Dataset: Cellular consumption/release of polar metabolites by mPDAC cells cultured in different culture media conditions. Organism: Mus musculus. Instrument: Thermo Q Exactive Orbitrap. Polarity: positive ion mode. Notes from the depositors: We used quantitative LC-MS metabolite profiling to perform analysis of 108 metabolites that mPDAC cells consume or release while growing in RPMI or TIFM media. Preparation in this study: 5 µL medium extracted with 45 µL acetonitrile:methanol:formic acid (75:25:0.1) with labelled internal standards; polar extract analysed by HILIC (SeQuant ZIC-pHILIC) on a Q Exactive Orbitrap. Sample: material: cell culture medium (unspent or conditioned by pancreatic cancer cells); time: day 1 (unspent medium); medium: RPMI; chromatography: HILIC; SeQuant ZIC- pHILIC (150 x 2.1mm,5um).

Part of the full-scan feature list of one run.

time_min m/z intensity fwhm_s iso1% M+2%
2.50 183.102 2.2e5 20 - -
2.50 201.113 2.1e5 12 - -
2.50 302.148 2.0e5 12 - -
2.50 436.255 2.0e5 6 - -
2.50 246.171 1.9e5 12 - -
2.50 306.182 1.9e5 14 - -
2.50 320.366 1.8e5 29 - -
2.50 261.132 1.8e5 6 - -
2.50 173.081 1.7e5 7 - -
2.50 553.978 1.7e5 8 - -
2.50 165.076 1.7e5 10 - -
2.50 263.150 1.7e5 7 - -
2.50 201.160 1.6e5 7 - -
2.50 441.210 1.6e5 12 - -
2.50 374.172 1.6e5 8 - -
2.50 347.186 1.5e5 11 - -
2.50 186.113 1.4e5 14 - -
2.50 134.118 1.4e5 12 - -
2.50 354.228 1.2e5 11 - -
2.50 196.097 1.2e5 8 - -
2.50 185.118 1.2e5 11 - -
2.50 158.118 1.1e5 14 - -
2.50 335.121 1.1e5 10 - -
2.50 276.181 1.1e5 13 - -
2.50 189.149 9.9e4 10 - -
2.50 224.339 9.6e4 6 - -
2.52 262.166 2.4e5 8 - -
2.52 266.197 2.4e5 10 - -
2.52 296.171 2.3e5 10 - -
2.52 424.146 2.1e5 8 - -
2.52 89.060 1.9e5 10 - -
2.52 192.122 1.7e5 14 - -
2.52 246.134 1.6e5 12 - -
2.52 320.207 1.6e5 6 - -
2.52 234.134 1.5e5 12 - -
2.52 160.134 1.5e5 5 - -
2.52 485.273 1.5e5 27 - -
2.52 208.118 1.4e5 6 - -
2.52 159.515 1.0e5 8 - -
2.54 184.061 6.0e5 10 - -
2.54 174.113 2.8e5 14 - -
2.54 279.145 2.3e5 10 - -
2.54 712.579 1.9e5 10 - -
2.54 423.425 1.8e5 10 - -
2.54 149.119 1.8e5 17 - -
2.54 228.124 1.5e5 31 - -
2.56 280.166 3.5e5 12 - -
2.56 215.140 2.6e5 12 - -
2.56 285.131 2.1e5 10 - -
2.56 217.105 1.5e5 8 - -
2.56 202.144 7.9e4 8 - -
2.58 130.087 2.8e5 16 - -
2.58 169.134 2.0e5 29 - -
2.58 142.087 1.6e5 12 - -
2.58 150.113 9.7e4 41 - -
2.60 114.092 5.6e5 13 - -
2.60 120.102 3.1e5 61 - -
2.60 382.302 2.4e5 28 - -
2.60 127.087 2.0e5 29 - -
2.60 137.091 1.2e5 22 - -
2.60 158.097 7.7e4 16 - -
2.60 244.119 7.3e4 20 - -
2.60 238.165 5.8e4 8 - -
2.62 227.176 3.7e5 17 - -
2.62 188.121 3.0e5 12 - -
2.62 158.082 2.0e5 12 - -
2.62 206.139 1.9e5 24 - -
2.62 89.071 7.2e4 34 - -
2.62 170.129 6.3e4 11 - -
2.62 144.048 5.9e4 8 - -
2.64 188.128 2.0e5 20 - -
2.64 247.167 1.1e5 17 - -
2.64 267.146 1.0e5 12 - -
2.64 242.285 9.0e4 6 - -
2.64 84.064 6.6e4 29 - -
2.64 398.364 6.0e4 17 - -
2.64 184.109 5.5e4 8 - -
2.66 152.111 5.1e5 18 - -
2.66 234.078 3.7e5 42 - -
2.66 125.071 3.3e5 34 - -
2.66 335.358 2.0e5 26 - -
2.66 342.203 1.1e5 19 - -
2.66 189.124 8.9e4 20 - -
2.66 140.119 7.1e4 25 - -
2.66 92.482 5.3e4 19 - -
2.68 204.124 3.1e5 25 - -
2.68 145.098 1.2e5 37 - -
2.68 139.018 8.1e4 28 - -
2.68 310.238 6.0e4 18 - -
2.68 94.053 5.5e4 11 - -
2.68 154.087 5.4e4 13 - -
2.68 164.092 4.8e4 11 - -
2.70 134.072 2.1e5 13 - -
2.70 199.050 1.4e5 12 - -
2.70 424.115 1.2e5 8 - -
2.70 416.374 7.7e4 25 - -
2.70 224.322 5.7e4 6 - -
2.70 216.328 4.7e4 17 - -
2.72 332.332 3.4e5 69 - -
2.72 372.348 2.0e5 31 - -
2.72 268.095 1.6e5 14 - -
2.72 199.037 1.2e5 11 - -
2.72 129.103 8.9e4 25 - -
2.72 133.075 8.7e4 10 - -
2.72 177.744 6.0e4 14 - -
2.72 188.492 5.8e4 7 - -
2.72 250.890 5.7e4 16 - -
2.74 254.116 2.0e5 14 - -
2.74 284.090 1.4e5 12 - -
2.74 151.016 9.7e4 14 - -
2.74 202.108 8.6e4 16 - -
2.74 865.303 7.6e4 24 - -
2.74 214.181 7.6e4 50 - -
2.74 159.628 7.2e4 10 - -
2.74 159.512 6.8e4 19 - -
2.74 103.087 6.6e4 29 - -
2.74 235.118 6.2e4 17 - -
2.74 89.079 5.9e4 50 - -
2.74 256.782 5.7e4 20 - -
2.74 88.810 5.5e4 14 - -
2.74 184.731 5.5e4 7 - -
2.74 232.649 5.1e4 8 - -
2.74 270.182 5.0e4 33 - -
2.74 115.123 4.9e4 45 - -
2.74 188.445 4.5e4 12 - -
2.74 149.337 4.5e4 12 - -
2.74 171.121 4.4e4 11 - -
2.76 226.084 5.3e5 13 - -
2.76 239.080 4.8e5 16 - -
2.76 113.071 3.3e5 41 - -
2.76 162.113 1.9e5 17 - -
2.76 172.097 1.3e5 26 - -
2.76 197.081 1.3e5 12 - -
2.76 177.070 1.2e5 37 - -
2.76 400.888 1.1e5 37 - -
2.76 134.082 9.5e4 30 - -
2.76 203.009 9.0e4 11 - -
2.76 98.984 8.9e4 11 - -
2.76 156.077 8.5e4 34 - -
2.76 187.108 8.4e4 20 - -
2.76 184.097 8.3e4 13 - -
2.76 314.181 7.3e4 18 - -
2.76 242.285 7.2e4 19 - -
2.76 201.918 7.2e4 14 - -
2.76 340.349 6.7e4 12 - -
2.76 224.129 6.1e4 25 - -
2.76 232.191 5.5e4 12 - -
2.76 194.081 5.3e4 12 - -
2.78 198.045 3.3e5 11 - -
2.78 191.111 2.4e5 43 - -
2.78 402.358 1.5e5 29 - -
2.78 198.066 1.3e5 10 - -
2.78 252.145 1.1e5 11 - -
2.78 264.160 1.1e5 22 - -
2.78 244.035 1.1e5 16 - -
2.78 214.253 1.0e5 34 - -
2.78 144.102 8.9e4 29 - -
2.78 208.134 8.6e4 14 - -
2.78 133.076 8.1e4 12 - -
2.78 163.218 7.3e4 13 - -
2.78 245.150 7.0e4 32 - -
2.78 245.359 6.6e4 14 - -
2.78 496.422 6.1e4 10 - -
2.78 198.124 5.7e4 7 - -
2.78 198.069 5.6e4 10 - -
2.78 761.588 5.1e4 16 - -
2.78 211.764 4.7e4 12 - -
2.80 203.184 2.5e5 30 - -
2.80 166.108 1.6e5 47 - -
2.80 143.155 1.2e5 46 - -
2.80 223.050 1.0e5 13 - -
2.80 638.294 9.2e4 11 - -
2.80 378.072 8.3e4 12 - -
2.80 166.087 6.1e4 19 - -
2.80 335.122 4.9e4 8 - -
2.80 784.688 4.7e4 14 - -
2.82 355.064 8.9e4 13 - -
2.82 112.087 7.8e4 30 - -
2.82 408.369 7.7e4 22 - -
2.82 202.044 6.6e4 11 - -
2.82 668.944 6.5e4 11 - -
2.82 840.696 5.8e4 14 - -
2.82 245.195 5.5e4 14 - -
2.82 570.459 5.0e4 14 - -
2.84 180.125 1.6e5 14 - -
2.84 310.132 1.5e5 14 32 -
2.84 150.077 6.6e4 13 - -
2.84 638.306 6.2e4 23 - -
2.86 311.130 3.0e5 17 - -
2.86 322.911 7.6e4 49 - -
2.86 679.482 5.3e4 24 - -
2.86 401.383 5.0e4 23 - -
2.86 164.067 4.5e4 7 - -
2.86 117.066 4.4e4 28 - -
2.88 308.131 5.1e5 17 - -
2.88 141.079 3.8e5 16 - -
2.88 213.160 7.0e4 51 - -
2.88 800.647 6.0e4 10 - -
2.88 662.502 5.5e4 21 - -
2.88 201.087 5.1e4 25 - -
